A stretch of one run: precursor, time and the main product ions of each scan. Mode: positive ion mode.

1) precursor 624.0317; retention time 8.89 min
n,Peak m/z,rel. int.
1,331.9523,2
2,393.9687,3
3,413.9760,2
4,415.9703,3
5,455.9850,3
6,475.9921,3
7,477.9889,6
8,540.0055,12
9,558.0165,4
10,622.0284,100
11,624.0323,2

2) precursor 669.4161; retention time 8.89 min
n,Peak m/z,rel. int.
1,81.9249,4
2,133.0873,3
3,261.2068,3
4,352.1681,4
5,378.8682,3
6,388.8651,4
7,477.9854,4
8,521.7578,4
9,525.1869,3
10,540.0018,6
11,617.5345,4
12,622.0282,51
13,623.0285,7
14,669.4136,100

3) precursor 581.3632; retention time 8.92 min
n,Peak m/z,rel. int.
1,149.0249,5
2,155.0085,7
3,166.0949,4
4,184.0760,9
5,253.2530,4
6,283.0876,4
7,286.1480,5
8,378.4543,4
9,379.9872,5
10,448.2687,5
11,455.7595,4
12,459.2203,4
13,495.7336,5
14,581.3635,100

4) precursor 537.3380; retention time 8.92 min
n,Peak m/z,rel. int.
1,110.0727,3
2,111.0456,4
3,127.0724,3
4,137.0623,4
5,184.0722,3
6,186.0860,3
7,199.9413,3
8,208.9935,3
9,225.1240,5
10,227.9680,3
11,280.0357,3
12,332.9545,3
13,362.9855,3
14,537.3367,100

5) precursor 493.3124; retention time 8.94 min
n,Peak m/z,rel. int.
1,104.1074,6
2,124.9969,5
3,142.0567,4
4,184.0721,45
5,199.0345,4
6,236.1935,4
7,249.1072,3
8,303.8700,4
9,313.2782,4
10,383.7628,4
11,412.0975,4
12,423.1381,4
13,478.3309,6
14,493.3114,100

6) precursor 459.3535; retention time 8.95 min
n,Peak m/z,rel. int.
1,117.0709,6
2,136.9366,6
3,199.0036,8
4,203.0025,6
5,213.0331,8
6,259.0237,6
7,266.2523,7
8,276.9739,6
9,290.2933,8
10,293.2029,6
11,373.0216,6
12,417.2425,12
13,427.0766,7
14,459.3555,100

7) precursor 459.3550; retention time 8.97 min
n,Peak m/z,rel. int.
1,147.1310,7
2,158.0809,7
3,191.9973,6
4,195.0029,7
5,218.1023,7
6,221.0625,7
7,236.9823,7
8,262.1265,7
9,332.9400,7
10,385.7669,6
11,397.7981,6
12,417.2360,16
13,457.2757,8
14,459.3537,100

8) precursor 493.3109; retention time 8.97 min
n,Peak m/z,rel. int.
1,104.1089,33
2,112.9885,12
3,124.9972,27
4,148.9958,12
5,155.0738,11
6,184.0720,72
7,239.1291,11
8,243.0674,13
9,313.2682,13
10,368.7151,11
11,370.6796,12
12,415.8710,11
13,478.3310,11
14,493.3115,100

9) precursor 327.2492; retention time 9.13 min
n,Peak m/z,rel. int.
1,137.9644,10
2,147.0418,10
3,164.9952,11
4,167.0827,10
5,171.0786,10
6,171.9793,10
7,185.0788,10
8,188.0135,10
9,202.8525,14
10,202.8780,10
11,240.0152,12
12,243.9856,10
13,245.8839,11
14,327.2489,100

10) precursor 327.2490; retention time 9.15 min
n,Peak m/z,rel. int.
1,109.0990,27
2,116.9720,17
3,119.0862,18
4,133.0683,18
5,147.1214,22
6,148.0874,31
7,165.1229,22
8,176.8647,17
9,195.0779,17
10,243.8925,17
11,245.0082,16
12,247.8965,19
13,310.3163,23
14,327.2493,100

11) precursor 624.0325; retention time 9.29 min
n,Peak m/z,rel. int.
1,393.9691,3
2,415.9713,2
3,455.9865,3
4,475.9926,3
5,477.9877,5
6,540.0046,12
7,558.0153,4
8,622.0291,100
9,624.0328,2

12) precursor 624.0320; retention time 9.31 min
n,Peak m/z,rel. int.
1,393.9692,3
2,413.9772,2
3,455.9858,2
4,475.9923,3
5,477.9874,5
6,540.0051,11
7,558.0161,4
8,622.0288,100
9,624.0333,2

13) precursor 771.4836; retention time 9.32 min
n,Peak m/z,rel. int.
1,96.8799,9
2,119.8357,11
3,157.1153,9
4,165.1051,9
5,169.9832,10
6,179.1135,10
7,228.1345,9
8,237.1477,9
9,549.6639,9
10,559.2025,9
11,570.5929,9
12,622.0184,9
13,637.6572,9
14,771.4822,100

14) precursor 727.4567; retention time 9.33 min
n,Peak m/z,rel. int.
1,129.1084,12
2,146.1033,9
3,157.0978,11
4,199.1047,9
5,231.1467,9
6,286.8291,9
7,354.8405,9
8,383.6540,10
9,478.2542,10
10,529.7845,9
11,567.8707,9
12,644.5726,11
13,723.9586,9
14,727.4558,100

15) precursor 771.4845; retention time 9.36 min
n,Peak m/z,rel. int.
1,91.0709,12
2,147.0804,9
3,159.0847,10
4,161.0362,10
5,172.1071,10
6,173.1308,10
7,181.1116,9
8,200.0932,10
9,214.1196,10
10,247.2136,10
11,339.2904,10
12,504.2097,9
13,693.4904,14
14,771.4854,100

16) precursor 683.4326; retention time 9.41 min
n,Peak m/z,rel. int.
1,104.1060,13
2,212.9809,7
3,223.1541,7
4,226.1303,7
5,235.0707,7
6,264.9728,7
7,400.8807,7
8,436.0042,7
9,442.9046,8
10,487.2816,11
11,514.9336,7
12,622.0298,9
13,628.3352,8
14,683.4283,100

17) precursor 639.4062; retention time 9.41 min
n,Peak m/z,rel. int.
1,51.9739,4
2,153.0827,6
3,184.0729,30
4,203.0111,6
5,283.0175,4
6,310.3352,5
7,316.8755,5
8,415.9928,5
9,433.0457,5
10,489.7639,6
11,524.9003,5
12,586.7303,6
13,621.2947,5
14,639.4031,100

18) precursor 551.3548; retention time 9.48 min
n,Peak m/z,rel. int.
1,119.0883,6
2,142.0615,5
3,173.0314,5
4,184.0713,27
5,200.1072,5
6,210.9157,5
7,224.9899,6
8,243.1170,5
9,274.1560,5
10,355.1324,5
11,415.2570,5
12,456.1415,5
13,466.7522,5
14,551.3516,100

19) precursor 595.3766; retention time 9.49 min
n,Peak m/z,rel. int.
1,99.0835,9
2,166.1026,8
3,254.0445,8
4,274.0178,12
5,301.1388,17
6,302.1815,8
7,325.7400,8
8,339.1564,10
9,413.1797,8
10,414.9554,9
11,446.0181,9
12,448.7425,9
13,453.7334,8
14,595.3774,100

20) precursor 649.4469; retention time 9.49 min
n,Peak m/z,rel. int.
1,164.9033,7
2,184.0709,64
3,185.0784,20
4,198.1270,9
5,210.1648,7
6,233.1272,7
7,251.9641,10
8,277.2155,8
9,301.1368,11
10,337.2008,9
11,489.3019,10
12,492.2787,8
13,586.2247,8
14,649.4494,100

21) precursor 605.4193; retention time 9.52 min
n,Peak m/z,rel. int.
1,136.0661,5
2,151.1509,5
3,184.0732,5
4,186.9929,4
5,268.2769,6
6,301.1417,6
7,325.1724,4
8,330.0666,6
9,478.4888,5
10,480.1817,5
11,483.0565,5
12,483.6508,5
13,578.1004,7
14,605.4205,100

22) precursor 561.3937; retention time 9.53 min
n,Peak m/z,rel. int.
1,144.9978,6
2,152.0565,5
3,184.0716,8
4,288.2414,6
5,299.9676,5
6,301.1401,6
7,305.0009,5
8,310.1602,5
9,385.8882,5
10,398.8497,7
11,408.8640,6
12,412.2230,5
13,483.9045,5
14,561.3950,100

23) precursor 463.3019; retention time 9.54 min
n,Peak m/z,rel. int.
1,123.1131,4
2,156.0763,4
3,184.0718,4
4,185.1124,6
5,186.9984,4
6,220.0384,4
7,294.3191,6
8,301.1114,4
9,323.2480,6
10,380.1138,4
11,396.7287,4
12,404.7346,4
13,419.1734,4
14,463.3015,100

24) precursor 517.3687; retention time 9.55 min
n,Peak m/z,rel. int.
1,116.9269,4
2,156.0110,4
3,157.1327,4
4,175.0927,4
5,183.0374,4
6,214.1516,4
7,233.1882,13
8,237.0467,4
9,288.8457,4
10,317.1586,4
11,330.8941,4
12,365.1248,4
13,457.2480,4
14,517.3698,100

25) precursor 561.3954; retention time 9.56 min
n,Peak m/z,rel. int.
1,97.0619,8
2,133.0797,7
3,135.9708,7
4,136.0612,7
5,149.0250,8
6,166.0950,7
7,184.0688,14
8,293.1078,8
9,297.0927,7
10,301.1416,8
11,388.7988,8
12,417.2303,7
13,420.7498,9
14,561.3944,100

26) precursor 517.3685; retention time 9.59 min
n,Peak m/z,rel. int.
1,114.0389,6
2,123.0447,7
3,149.0322,17
4,213.0911,6
5,254.8689,7
6,293.2039,6
7,297.2433,7
8,320.9326,6
9,341.2348,6
10,436.2032,6
11,461.7498,6
12,463.0962,6
13,515.1860,6
14,517.3687,100

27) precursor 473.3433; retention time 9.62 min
n,Peak m/z,rel. int.
1,124.9615,4
2,150.0263,6
3,155.0143,4
4,167.9985,5
5,211.0734,5
6,224.9778,4
7,269.1421,4
8,276.9308,4
9,287.1723,4
10,359.9809,4
11,383.0582,4
12,409.1610,4
13,471.2159,4
14,473.3430,100

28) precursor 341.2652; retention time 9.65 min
n,Peak m/z,rel. int.
1,149.0467,7
2,160.1217,6
3,185.0099,10
4,186.9846,7
5,191.1829,8
6,193.0785,8
7,198.0653,7
8,203.0306,19
9,235.0218,7
10,237.8643,7
11,258.1350,7
12,301.1391,8
13,331.1940,6
14,341.2650,100

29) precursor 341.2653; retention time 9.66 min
n,Peak m/z,rel. int.
1,131.0489,7
2,148.0486,8
3,149.0193,10
4,153.0261,7
5,173.9740,8
6,174.8954,9
7,203.0307,19
8,204.0347,12
9,210.9522,8
10,220.0795,8
11,239.0000,8
12,295.1872,13
13,301.1433,9
14,341.2652,100

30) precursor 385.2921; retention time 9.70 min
n,Peak m/z,rel. int.
1,109.0989,9
2,113.9625,8
3,152.9621,9
4,176.9465,8
5,184.0795,18
6,215.0075,10
7,248.9347,9
8,292.8388,8
9,301.1560,12
10,312.8649,8
11,321.2082,12
12,338.1577,10
13,339.2201,20
14,385.2901,100

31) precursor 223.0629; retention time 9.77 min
n,Peak m/z,rel. int.
1,96.9397,7
2,114.9514,5
3,137.9657,5
4,149.0231,100
5,150.0252,7
6,151.0239,9
7,189.0169,6
8,191.0012,17
9,200.8587,5
10,207.0325,16
11,208.0320,7
12,208.1095,6
13,209.0110,18
14,211.0088,8

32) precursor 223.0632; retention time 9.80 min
n,Peak m/z,rel. int.
1,96.1340,6
2,121.0304,21
3,128.9774,5
4,133.0224,6
5,137.9657,6
6,149.0231,100
7,150.0270,10
8,169.0349,6
9,191.0006,10
10,192.0018,8
11,207.0298,15
12,209.0129,20
13,211.0115,7
14,217.0645,5

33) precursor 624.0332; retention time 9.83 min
n,Peak m/z,rel. int.
1,393.9694,3
2,455.9862,3
3,475.9945,2
4,477.9885,4
5,540.0054,12
6,558.0150,4
7,622.0296,100
8,624.0322,3

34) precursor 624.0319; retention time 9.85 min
n,Peak m/z,rel. int.
1,331.9529,2
2,393.9696,3
3,413.9753,2
4,415.9708,2
5,455.9855,4
6,475.9921,3
7,477.9874,6
8,540.0052,12
9,541.0078,2
10,558.0158,4
11,622.0289,100
12,624.0325,2

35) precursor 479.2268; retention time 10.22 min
n,Peak m/z,rel. int.
1,136.0635,6
2,171.0318,5
3,173.9007,5
4,176.0119,5
5,191.0390,5
6,210.0842,5
7,218.0565,5
8,239.0647,5
9,251.8790,5
10,307.0246,6
11,348.0844,5
12,357.2109,5
13,377.1448,5
14,479.2269,100

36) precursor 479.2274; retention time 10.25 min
n,Peak m/z,rel. int.
1,104.1101,4
2,139.9985,4
3,191.0402,5
4,209.0455,4
5,259.1103,4
6,265.1638,4
7,273.0876,4
8,291.8535,4
9,302.0193,4
10,308.9981,4
11,343.8438,4
12,398.7823,4
13,413.8268,4
14,479.2267,100

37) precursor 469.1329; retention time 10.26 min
n,Peak m/z,rel. int.
1,149.0250,16
2,185.0140,7
3,200.0061,8
4,241.9347,9
5,253.1330,7
6,268.9970,6
7,285.0880,6
8,287.0026,6
9,302.0573,6
10,356.7603,7
11,357.0742,8
12,357.2297,7
13,416.8042,7
14,469.1350,100

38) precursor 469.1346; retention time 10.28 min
n,Peak m/z,rel. int.
1,115.0922,5
2,134.9731,5
3,136.0682,5
4,142.9799,5
5,143.0370,5
6,159.9911,5
7,201.1068,5
8,245.1359,5
9,268.9709,5
10,287.0099,5
11,358.0627,9
12,369.8002,5
13,452.3122,5
14,469.1343,100

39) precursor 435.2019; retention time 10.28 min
n,Peak m/z,rel. int.
1,154.9675,8
2,178.0935,7
3,186.9603,7
4,217.0675,7
5,225.1332,8
6,229.0752,7
7,255.9110,10
8,286.9436,9
9,321.8701,9
10,363.1108,9
11,387.2444,7
12,425.7594,7
13,433.2693,8
14,435.2008,100

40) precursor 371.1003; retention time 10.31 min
n,Peak m/z,rel. int.
1,97.9682,24
2,144.9940,19
3,160.9883,31
4,167.9857,17
5,172.9890,19
6,175.0078,44
7,176.9852,38
8,190.9993,18
9,265.0154,21
10,266.9974,69
11,268.9761,23
12,281.0537,26
13,285.0078,100
14,300.0621,19

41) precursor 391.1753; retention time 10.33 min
n,Peak m/z,rel. int.
1,124.9994,14
2,149.0243,23
3,149.0468,14
4,207.0377,14
5,208.9218,14
6,223.0654,31
7,224.9840,13
8,225.0417,29
9,226.1124,12
10,285.1755,13
11,299.0750,13
12,389.2386,16
13,389.2888,14
14,391.1729,100

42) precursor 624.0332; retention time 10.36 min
n,Peak m/z,rel. int.
1,331.9525,2
2,393.9694,3
3,413.9745,2
4,415.9733,3
5,455.9871,2
6,475.9934,3
7,477.9883,5
8,540.0050,13
9,558.0161,4
10,622.0288,100
11,624.0324,2

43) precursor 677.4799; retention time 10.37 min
n,Peak m/z,rel. int.
1,172.9479,7
2,184.0722,100
3,185.0750,7
4,238.0823,7
5,243.1481,7
6,246.0767,6
7,247.8885,8
8,301.1506,7
9,339.2994,7
10,356.7565,6
11,418.9618,7
12,590.2409,6
13,675.2646,7
14,677.4794,96

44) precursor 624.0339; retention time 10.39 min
n,Peak m/z,rel. int.
1,331.9520,2
2,393.9706,4
3,413.9753,2
4,415.9712,2
5,455.9868,3
6,475.9917,4
7,477.9893,5
8,540.0051,13
9,558.0152,5
10,622.0292,100
11,624.0339,3

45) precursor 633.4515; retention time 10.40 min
n,Peak m/z,rel. int.
1,88.0033,7
2,153.9916,8
3,184.0696,11
4,206.9727,7
5,316.1717,6
6,335.1418,7
7,363.0615,7
8,460.7681,8
9,470.8755,7
10,473.1600,8
11,476.0898,8
12,478.0716,6
13,542.7005,10
14,633.4522,100

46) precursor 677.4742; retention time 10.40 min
n,Peak m/z,rel. int.
1,129.0994,16
2,135.0175,12
3,144.9762,11
4,162.9869,14
5,169.0153,12
6,184.0733,100
7,214.0614,11
8,266.2492,13
9,289.9650,11
10,305.9910,12
11,317.1232,11
12,326.2174,12
13,571.0012,14
14,677.4788,77

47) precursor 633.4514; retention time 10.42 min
n,Peak m/z,rel. int.
1,125.0016,8
2,184.0724,13
3,209.1174,9
4,213.0854,9
5,245.9893,8
6,252.7377,10
7,284.8697,12
8,305.2889,9
9,355.0651,8
10,366.1624,8
11,505.8311,8
12,524.7681,9
13,532.6569,9
14,633.4523,100

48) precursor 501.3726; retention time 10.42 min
n,Peak m/z,rel. int.
1,199.0654,13
2,212.1955,10
3,267.8050,11
4,286.0586,12
5,298.8219,10
6,298.9437,11
7,314.1497,11
8,327.3816,10
9,334.7779,10
10,365.7365,10
11,376.9865,10
12,433.1964,10
13,454.8265,10
14,501.3726,100

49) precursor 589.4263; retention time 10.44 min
n,Peak m/z,rel. int.
1,171.0343,8
2,184.0768,8
3,202.8950,7
4,228.8883,9
5,271.0939,9
6,282.1299,11
7,301.1319,12
8,305.2437,8
9,366.7804,8
10,372.9218,8
11,405.6907,9
12,473.0388,8
13,543.6636,9
14,589.4261,100

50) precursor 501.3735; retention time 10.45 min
n,Peak m/z,rel. int.
1,139.9655,11
2,142.9989,13
3,170.0220,11
4,189.0042,12
5,206.9669,13
6,231.0741,11
7,258.8510,14
8,280.8680,11
9,298.0664,11
10,313.7199,13
11,344.7693,17
12,357.0454,11
13,412.7314,11
14,501.3731,100

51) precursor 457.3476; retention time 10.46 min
n,Peak m/z,rel. int.
1,153.0434,8
2,181.1045,6
3,208.9505,7
4,210.1014,6
5,227.0280,6
6,238.9202,6
7,245.0922,6
8,289.8262,7
9,302.8211,6
10,378.7097,7
11,379.1583,6
12,386.7828,6
13,433.1863,12
14,457.3479,100

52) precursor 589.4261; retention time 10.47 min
n,Peak m/z,rel. int.
1,121.0333,11
2,133.0866,12
3,150.9799,11
4,277.0832,11
5,322.2267,12
6,378.1027,13
7,384.7098,12
8,403.4159,11
9,420.7823,11
10,487.2947,12
11,517.3360,11
12,545.2662,13
13,559.0192,12
14,589.4277,100

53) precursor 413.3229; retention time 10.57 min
n,Peak m/z,rel. int.
1,103.0056,5
2,131.9699,7
3,157.0131,7
4,160.0011,5
5,186.9684,5
6,187.0173,6
7,189.0224,5
8,209.1230,5
9,281.0346,5
10,303.7939,5
11,313.1992,6
12,350.0750,5
13,358.3162,5
14,413.3218,100

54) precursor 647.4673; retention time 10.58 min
n,Peak m/z,rel. int.
1,171.0812,7
2,180.0005,5
3,184.0740,15
4,206.0386,6
5,213.0912,6
6,301.1374,5
7,314.7560,5
8,335.2546,5
9,337.2009,5
10,349.1941,5
11,413.7740,6
12,626.8463,6
13,644.0070,6
14,647.4660,100

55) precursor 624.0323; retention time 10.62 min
n,Peak m/z,rel. int.
1,393.9688,3
2,413.9770,2
3,455.9860,3
4,475.9928,3
5,477.9879,5
6,540.0051,12
7,541.0084,2
8,558.0155,5
9,622.0293,100
10,624.0333,3

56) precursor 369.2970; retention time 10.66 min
n,Peak m/z,rel. int.
1,149.0274,8
2,155.0134,7
3,156.9770,8
4,174.9866,13
5,187.0055,8
6,189.0316,10
7,198.9169,7
8,199.0000,9
9,263.0350,8
10,298.9904,8
11,305.1467,7
12,305.9562,7
13,317.9911,9
14,369.2955,100

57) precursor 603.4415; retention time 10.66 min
n,Peak m/z,rel. int.
1,124.1275,4
2,129.1107,6
3,136.0642,4
4,147.0853,5
5,152.0407,4
6,247.2411,4
7,285.1685,6
8,291.1645,4
9,305.2647,4
10,373.9092,5
11,397.1326,4
12,431.6640,6
13,600.4258,5
14,603.4440,100

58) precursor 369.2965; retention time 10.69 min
n,Peak m/z,rel. int.
1,97.9687,13
2,142.9395,13
3,147.9617,14
4,176.9825,15
5,184.0014,14
6,184.9815,13
7,185.9533,13
8,187.0211,13
9,201.0251,19
10,250.0966,13
11,284.9135,13
12,285.1377,14
13,339.2268,24
14,369.2954,100

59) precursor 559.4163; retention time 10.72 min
n,Peak m/z,rel. int.
1,117.9934,2
2,201.8941,2
3,216.0964,3
4,275.1347,2
5,290.2598,2
6,304.9004,2
7,325.2204,3
8,337.1684,3
9,353.8492,3
10,355.9312,2
11,393.3195,3
12,433.0750,3
13,491.1245,3
14,559.4186,100

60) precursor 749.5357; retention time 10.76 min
n,Peak m/z,rel. int.
1,120.9700,6
2,159.0973,6
3,184.0713,13
4,257.2547,6
5,261.0144,7
6,284.8162,6
7,290.9510,6
8,337.1719,7
9,378.7061,7
10,423.8994,7
11,446.0772,7
12,490.8293,6
13,747.3187,7
14,749.5346,100

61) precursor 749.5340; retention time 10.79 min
n,Peak m/z,rel. int.
1,93.0717,5
2,117.0667,5
3,129.0989,8
4,146.0986,5
5,169.0929,5
6,184.0731,8
7,220.0738,5
8,264.2874,5
9,275.2006,5
10,337.1816,6
11,341.1511,5
12,582.0791,5
13,609.7012,5
14,749.5347,100

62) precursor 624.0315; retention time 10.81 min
n,Peak m/z,rel. int.
1,331.9537,2
2,393.9696,3
3,455.9872,3
4,475.9933,4
5,477.9886,6
6,540.0054,13
7,558.0147,4
8,622.0291,100
9,624.0310,2

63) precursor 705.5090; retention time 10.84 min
n,Peak m/z,rel. int.
1,124.9995,8
2,143.0085,5
3,168.0606,5
4,184.0447,6
5,184.0737,24
6,185.0761,6
7,379.2325,4
8,409.8173,5
9,496.8634,4
10,528.2258,5
11,545.9469,6
12,640.9647,5
13,703.8412,6
14,705.5101,100

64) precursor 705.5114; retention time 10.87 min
n,Peak m/z,rel. int.
1,100.9722,3
2,129.0984,3
3,141.1014,3
4,180.8469,3
5,183.9395,4
6,184.0744,23
7,234.1301,3
8,339.2891,3
9,410.9810,3
10,505.9029,3
11,579.0283,3
12,584.2776,3
13,670.3306,3
14,705.5087,100

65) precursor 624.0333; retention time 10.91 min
n,Peak m/z,rel. int.
1,331.9506,2
2,393.9689,3
3,415.9716,3
4,455.9847,3
5,475.9914,4
6,477.9880,6
7,540.0055,14
8,541.0068,2
9,558.0146,5
10,622.0284,100
11,624.0325,2

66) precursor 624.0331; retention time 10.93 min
n,Peak m/z,rel. int.
1,331.9538,3
2,393.9701,3
3,413.9752,3
4,415.9689,2
5,455.9851,3
6,475.9908,3
7,477.9877,5
8,540.0050,14
9,558.0150,4
10,622.0292,100
11,624.0303,2

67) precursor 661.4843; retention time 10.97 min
n,Peak m/z,rel. int.
1,143.0846,2
2,161.1296,2
3,165.1256,2
4,180.1420,2
5,183.0160,2
6,252.0811,2
7,369.1508,2
8,410.8319,2
9,449.8805,2
10,539.2747,2
11,557.1411,2
12,611.2140,2
13,621.2852,2
14,661.4826,100

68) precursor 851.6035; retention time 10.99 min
n,Peak m/z,rel. int.
1,129.1048,10
2,136.0645,15
3,160.0742,11
4,205.0897,11
5,217.1370,15
6,257.1654,10
7,296.1924,12
8,297.9706,12
9,405.2668,11
10,460.2437,11
11,653.8361,11
12,659.3625,10
13,668.8928,11
14,851.6033,100

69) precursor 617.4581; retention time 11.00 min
n,Peak m/z,rel. int.
1,248.9852,6
2,274.9316,8
3,287.9471,6
4,289.9456,10
5,353.9593,7
6,393.9693,8
7,413.9750,11
8,415.9697,14
9,455.9926,7
10,475.9886,10
11,477.9883,10
12,540.0062,26
13,558.0173,15
14,617.4594,100

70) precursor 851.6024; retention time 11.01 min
n,Peak m/z,rel. int.
1,129.1017,16
2,155.0839,15
3,172.0864,9
4,184.0823,10
5,213.0827,9
6,213.1610,10
7,314.8691,11
8,337.2122,10
9,343.1293,10
10,414.7737,10
11,657.6080,10
12,807.3497,9
13,812.1010,9
14,851.6084,100

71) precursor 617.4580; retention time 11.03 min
n,Peak m/z,rel. int.
1,269.9366,4
2,287.9442,5
3,331.9525,3
4,351.9637,6
5,373.9660,5
6,393.9692,7
7,413.9855,3
8,415.9672,8
9,455.9854,3
10,475.9876,3
11,477.9914,4
12,540.0037,14
13,558.0120,7
14,617.4578,100

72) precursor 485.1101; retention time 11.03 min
n,Peak m/z,rel. int.
1,133.0202,8
2,157.0157,8
3,224.0615,11
4,225.0613,11
5,226.0426,12
6,226.0706,8
7,227.0399,11
8,276.9113,8
9,284.0294,9
10,292.9412,9
11,300.0633,11
12,301.0562,14
13,336.9164,8
14,485.1109,100

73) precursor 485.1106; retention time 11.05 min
n,Peak m/z,rel. int.
1,127.1263,4
2,223.0619,4
3,224.0645,5
4,225.0416,4
5,225.0628,4
6,226.0426,5
7,227.0331,8
8,228.0376,10
9,282.0476,4
10,283.0439,4
11,300.0601,4
12,301.0567,11
13,302.0681,4
14,485.1109,100

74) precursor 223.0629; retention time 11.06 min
n,Peak m/z,rel. int.
1,93.0774,8
2,121.0279,10
3,127.9793,8
4,132.9582,8
5,145.0505,7
6,149.0238,100
7,155.9886,8
8,168.0013,8
9,178.0828,7
10,191.0024,18
11,200.9856,9
12,207.0317,13
13,209.0121,30
14,217.0751,7

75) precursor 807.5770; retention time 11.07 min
n,Peak m/z,rel. int.
1,47.9109,4
2,120.0810,4
3,148.0753,4
4,184.0725,7
5,185.1600,4
6,196.9453,5
7,212.1087,5
8,262.2650,5
9,349.2090,4
10,366.0331,4
11,522.2714,4
12,527.2711,6
13,634.7993,5
14,807.5818,100

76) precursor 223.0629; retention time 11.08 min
n,Peak m/z,rel. int.
1,93.9771,12
2,96.9341,11
3,98.9604,10
4,118.9670,10
5,121.0261,14
6,122.0370,11
7,141.9361,11
8,149.0238,100
9,150.0320,13
10,159.1024,11
11,191.0056,9
12,203.8589,10
13,207.0328,16
14,211.0188,10

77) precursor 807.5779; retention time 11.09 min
n,Peak m/z,rel. int.
1,115.0879,4
2,131.1082,5
3,155.0987,4
4,181.0983,4
5,184.0724,8
6,185.1681,4
7,264.1161,5
8,338.1142,4
9,413.2124,5
10,435.1954,4
11,519.4003,4
12,598.2799,4
13,707.8970,4
14,807.5762,100

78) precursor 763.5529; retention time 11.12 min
n,Peak m/z,rel. int.
1,152.0565,4
2,184.0723,24
3,185.0738,5
4,219.1106,5
5,231.1226,5
6,335.1237,5
7,342.1835,5
8,356.9105,6
9,397.1248,5
10,428.2609,4
11,485.1078,5
12,523.0395,5
13,535.5973,6
14,763.5516,100

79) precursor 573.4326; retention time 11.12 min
n,Peak m/z,rel. int.
1,125.0372,3
2,209.1173,3
3,225.0407,3
4,230.1234,3
5,311.2640,3
6,315.2324,3
7,371.1700,3
8,387.7257,4
9,411.8720,3
10,448.6839,3
11,487.6592,3
12,504.6707,3
13,571.4195,3
14,573.4312,100

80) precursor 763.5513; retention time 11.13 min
n,Peak m/z,rel. int.
1,145.0983,5
2,149.0444,4
3,168.1069,3
4,184.0746,12
5,184.1142,4
6,185.0855,6
7,275.1378,3
8,330.2075,4
9,455.9210,4
10,492.3407,3
11,540.2164,3
12,543.6778,4
13,695.4075,3
14,763.5527,100

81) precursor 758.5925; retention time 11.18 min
n,Peak m/z,rel. int.
1,124.9972,15
2,133.0892,10
3,161.1183,9
4,173.1178,9
5,177.1133,13
6,178.1518,11
7,184.0723,100
8,214.2244,16
9,267.1841,9
10,301.2708,23
11,302.2784,9
12,325.9088,10
13,345.2938,9
14,576.5531,10

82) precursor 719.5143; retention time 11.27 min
n,Peak m/z,rel. int.
1,129.0996,2
2,162.0543,1
3,184.0681,4
4,185.0722,2
5,186.1212,2
6,210.9287,2
7,240.8838,2
8,347.1227,1
9,369.1982,2
10,375.8236,2
11,400.0510,2
12,424.7441,1
13,657.3626,2
14,719.5122,100

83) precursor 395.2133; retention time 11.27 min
n,Peak m/z,rel. int.
1,116.9698,44
2,118.9776,36
3,130.9985,34
4,145.0120,37
5,158.9929,58
6,170.9929,60
7,173.0068,79
8,174.9856,100
9,184.9812,65
10,185.0066,60
11,189.0010,84
12,190.9984,44
13,203.0164,38
14,313.1595,56

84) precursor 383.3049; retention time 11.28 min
n,Peak m/z,rel. int.
1,135.1133,7
2,195.0443,9
3,199.1492,7
4,267.7878,7
5,273.2113,8
6,293.9307,7
7,295.1823,11
8,313.1976,18
9,321.6973,7
10,323.1656,8
11,331.2071,12
12,339.2233,15
13,361.2136,7
14,383.3042,100

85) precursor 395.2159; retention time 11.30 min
n,Peak m/z,rel. int.
1,130.9975,53
2,142.9982,59
3,158.9919,76
4,170.9943,100
5,173.0086,70
6,174.9874,98
7,176.9812,52
8,177.0024,50
9,184.9833,97
10,185.0086,63
11,187.0190,43
12,189.0043,86
13,209.0814,46
14,331.1735,45

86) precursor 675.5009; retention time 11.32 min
n,Peak m/z,rel. int.
1,133.0843,3
2,152.1227,4
3,184.0724,12
4,185.0761,3
5,186.0807,3
6,202.0211,3
7,261.1010,3
8,268.2802,3
9,301.1838,4
10,301.2114,4
11,459.8001,5
12,568.3303,3
13,672.8648,4
14,675.4976,100

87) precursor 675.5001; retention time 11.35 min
n,Peak m/z,rel. int.
1,117.9933,2
2,129.1107,2
3,184.0730,7
4,205.0270,2
5,318.1045,2
6,321.2382,2
7,334.1964,2
8,339.1896,2
9,404.9265,2
10,405.7069,2
11,422.7950,2
12,453.5050,2
13,465.8210,2
14,675.5002,100

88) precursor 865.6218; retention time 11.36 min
n,Peak m/z,rel. int.
1,136.0721,8
2,170.1984,5
3,171.0084,5
4,185.0741,5
5,194.9503,5
6,284.8128,5
7,311.1654,9
8,329.1767,7
9,333.1761,5
10,349.2796,5
11,532.2443,5
12,591.7244,5
13,607.4258,5
14,865.6185,100

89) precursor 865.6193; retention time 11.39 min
n,Peak m/z,rel. int.
1,133.0820,5
2,144.0658,6
3,184.0769,5
4,261.1267,5
5,277.1693,5
6,307.2684,6
7,329.1572,5
8,342.1429,5
9,414.9961,5
10,502.2299,5
11,574.0405,5
12,588.3348,6
13,841.6561,5
14,865.6195,100

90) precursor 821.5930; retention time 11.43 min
n,Peak m/z,rel. int.
1,131.0992,4
2,159.0071,4
3,167.0777,4
4,184.0728,11
5,186.0904,4
6,198.9310,5
7,209.1294,3
8,249.1410,4
9,402.7417,3
10,405.0187,4
11,514.1404,4
12,514.7490,4
13,817.6957,4
14,821.5923,100

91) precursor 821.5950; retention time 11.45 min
n,Peak m/z,rel. int.
1,120.0806,2
2,129.0996,2
3,184.0730,7
4,186.0755,3
5,199.1133,2
6,270.1493,2
7,357.1849,3
8,374.4209,3
9,398.1635,2
10,447.9942,2
11,497.9985,2
12,503.3625,2
13,537.0062,3
14,821.5928,100

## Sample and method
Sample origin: Homo sapiens
MS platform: maXis
Material: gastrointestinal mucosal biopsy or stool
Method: aqueous extract, maXis
Project: Human dataset
Tags: Human, Gastrointestinal tract
MassIVE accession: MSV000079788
